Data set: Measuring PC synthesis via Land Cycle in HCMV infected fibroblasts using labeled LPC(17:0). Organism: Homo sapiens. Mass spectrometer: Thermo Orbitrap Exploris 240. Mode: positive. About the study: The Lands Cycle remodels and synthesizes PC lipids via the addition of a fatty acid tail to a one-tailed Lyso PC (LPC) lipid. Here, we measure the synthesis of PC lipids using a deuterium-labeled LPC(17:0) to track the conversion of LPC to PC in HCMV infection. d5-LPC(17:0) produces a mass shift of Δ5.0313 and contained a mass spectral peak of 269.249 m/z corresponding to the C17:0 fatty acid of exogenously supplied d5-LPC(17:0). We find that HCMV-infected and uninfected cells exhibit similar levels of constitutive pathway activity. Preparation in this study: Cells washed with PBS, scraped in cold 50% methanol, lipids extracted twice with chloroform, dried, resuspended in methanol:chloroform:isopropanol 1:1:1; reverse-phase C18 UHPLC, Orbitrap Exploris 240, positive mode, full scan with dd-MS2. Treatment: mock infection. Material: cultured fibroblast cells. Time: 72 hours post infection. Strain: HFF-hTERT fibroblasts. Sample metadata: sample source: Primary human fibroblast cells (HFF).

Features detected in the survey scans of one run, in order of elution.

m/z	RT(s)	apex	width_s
761.712	495	1.3e5	6
945.627	495	8.4e4	5
212.201	495	7.0e4	19
890.664	495	4.4e5	8
695.638	495	4.2e5	9
852.647	495	3.3e5	13
830.653	495	1.6e5	6
771.608	495	1.4e5	6
738.641	495	1.3e5	3
429.089	495	8.1e4	16
454.374	495	7.7e4	7
833.161	496	2.0e5	5
871.622	496	1.2e5	11
631.622	496	1.1e5	3
277.180	496	7.7e4	16
841.681	496	7.4e4	4
897.636	497	3.8e5	9
426.319	497	3.0e5	7
822.660	497	2.5e5	4
825.176	497	1.1e5	3
624.236	497	4.8e5	6
851.638	497	3.7e5	8
894.625	497	2.5e5	9
872.637	497	2.0e5	20
876.671	497	1.9e5	4
900.648	497	1.7e5	6
933.635	497	1.5e5	4
853.695	497	1.2e5	4
869.755	497	1.2e5	3
872.717	497	1.1e5	4
878.665	497	1.1e5	8
904.156	497	1.0e5	4
221.117	497	9.2e4	28
859.664	497	7.6e4	5
795.610	497	6.9e4	11
824.653	498	5.3e5	8
839.680	498	4.3e5	5
799.640	498	4.0e5	15
824.615	498	3.6e5	8
971.641	498	3.2e5	8
893.625	498	2.7e5	8
630.619	498	2.4e5	4
897.785	498	2.0e5	3
203.085	498	1.8e5	5
869.663	498	1.7e5	6
846.623	498	1.7e5	17
648.629	498	1.6e5	4
816.574	498	1.5e5	18
843.657	498	1.5e5	12
1161.805	498	1.5e5	3
1033.612	498	1.4e5	8
1039.628	498	1.3e5	6
1139.822	498	1.3e5	4
792.638	498	1.2e5	6
937.801	498	1.1e5	4
424.218	498	8.4e4	39
660.614	498	8.4e4	5
826.659	498	7.9e4	8
955.810	498	7.3e4	3
967.630	498	6.4e4	5
514.395	498	6.3e4	6
203.081	499	4.0e5	5
920.644	499	3.0e5	9
778.573	499	2.9e5	8
965.625	499	2.1e5	10
683.638	499	1.9e5	4
426.821	499	1.7e5	5
792.566	499	1.5e5	22
864.573	499	8.0e4	10
579.402	499	6.7e4	5
630.558	499	6.0e4	5
598.541	499	3.1e5	5
879.671	499	1.4e5	7
560.479	499	1.2e5	17
846.593	499	1.0e5	6
800.555	499	9.0e4	9
961.612	499	7.3e4	6
603.496	500	2.9e5	5
825.656	500	2.2e5	21
660.556	500	1.5e5	5
563.503	500	1.2e5	5
744.650	500	1.2e5	5
682.634	500	3.0e5	5
796.584	501	3.2e5	7
1172.799	501	1.0e5	6
447.347	501	6.6e4	58
810.526	501	6.5e4	18
720.650	502	2.7e5	7
1150.819	502	1.7e5	5
644.597	502	1.5e5	7
626.587	502	1.3e5	6
632.598	502	1.2e5	4
1075.871	502	1.2e5	3
1064.720	502	9.6e4	4
665.512	502	9.0e4	6
358.368	502	7.8e4	7
780.635	502	6.6e4	4
636.557	503	3.4e5	8
808.664	503	2.3e5	5
596.597	503	1.4e5	5
818.564	503	8.5e4	7
602.523	503	8.0e4	3
279.093	503	5.8e4	5
641.546	504	2.9e5	6
597.509	504	2.4e5	4
786.682	504	2.1e5	4
858.680	504	1.9e5	4
696.614	504	1.5e5	6
653.571	504	1.0e5	4
737.713	504	8.4e4	5
843.594	504	7.6e4	11
576.571	504	3.8e5	4
594.582	504	2.8e5	4
641.512	504	2.5e5	8
687.478	504	2.1e5	4
616.564	504	1.9e5	4
806.606	504	1.9e5	5
693.564	504	1.8e5	4
1022.747	504	1.7e5	4
688.608	504	1.3e5	4
772.703	504	9.5e4	4
828.585	504	8.2e4	9
696.706	504	6.2e4	4
550.217	504	5.5e4	7
635.465	505	4.4e5	4
811.666	505	3.3e5	7
636.592	505	2.9e5	5
1000.766	505	2.7e5	4
861.681	505	2.6e5	9
1215.991	505	2.2e5	4
819.657	505	9.5e4	10
695.702	505	8.4e4	4
929.669	506	6.7e4	7
702.543	506	6.5e4	7
812.698	506	5.5e5	4
834.680	506	4.8e5	4
852.691	506	9.5e4	3
745.594	506	7.8e4	11
399.338	506	7.4e4	16
922.658	506	5.6e4	4
800.652	507	3.6e5	13
820.663	507	3.4e5	5
624.556	507	1.8e5	4
844.578	507	1.4e5	6
708.651	507	9.7e4	5
830.708	507	9.6e4	4
629.511	507	8.9e4	6
913.818	507	8.7e4	3
890.744	507	8.1e4	4
724.646	507	8.1e4	6
429.089	507	7.3e4	25
451.361	507	6.2e4	19
822.599	507	4.1e5	7
798.682	507	3.2e5	4
854.663	507	1.9e5	13
663.495	507	1.7e5	4
669.578	507	1.4e5	5
806.651	507	1.2e5	5
371.316	507	7.8e4	14
630.550	507	5.5e4	4
838.685	508	5.4e5	8
481.425	508	4.0e5	6
848.653	508	1.1e5	11
916.679	508	1.1e5	19
569.514	508	1.0e5	4
747.716	508	8.7e4	4
635.503	508	7.1e4	4
715.510	508	6.9e4	4
625.540	508	6.2e4	4
514.395	508	6.0e4	4
823.666	509	2.8e5	8
656.618	509	2.7e5	6
721.719	509	2.4e5	7
628.587	509	2.0e5	6
607.470	509	1.3e5	5
845.672	509	1.2e5	9
906.673	509	1.1e5	8
660.489	509	8.1e4	13
814.560	509	7.6e4	24
707.702	509	6.1e4	6
435.322	509	5.3e4	10
846.679	509	2.7e5	4
659.483	509	7.9e4	4
835.527	509	7.6e4	25
646.595	509	6.2e4	4
236.173	509	5.2e4	9
824.698	510	2.0e5	4
551.551	511	3.9e5	5
652.672	511	2.5e5	4
864.645	511	1.9e5	10
380.352	511	1.2e5	6
716.676	511	9.1e4	10
771.610	511	6.9e4	8
763.729	512	5.6e5	4
892.679	512	3.9e5	15
804.588	512	3.1e5	6
684.590	512	3.0e5	5
818.189	512	2.4e5	5
849.683	512	2.4e5	8
756.635	512	1.6e5	5
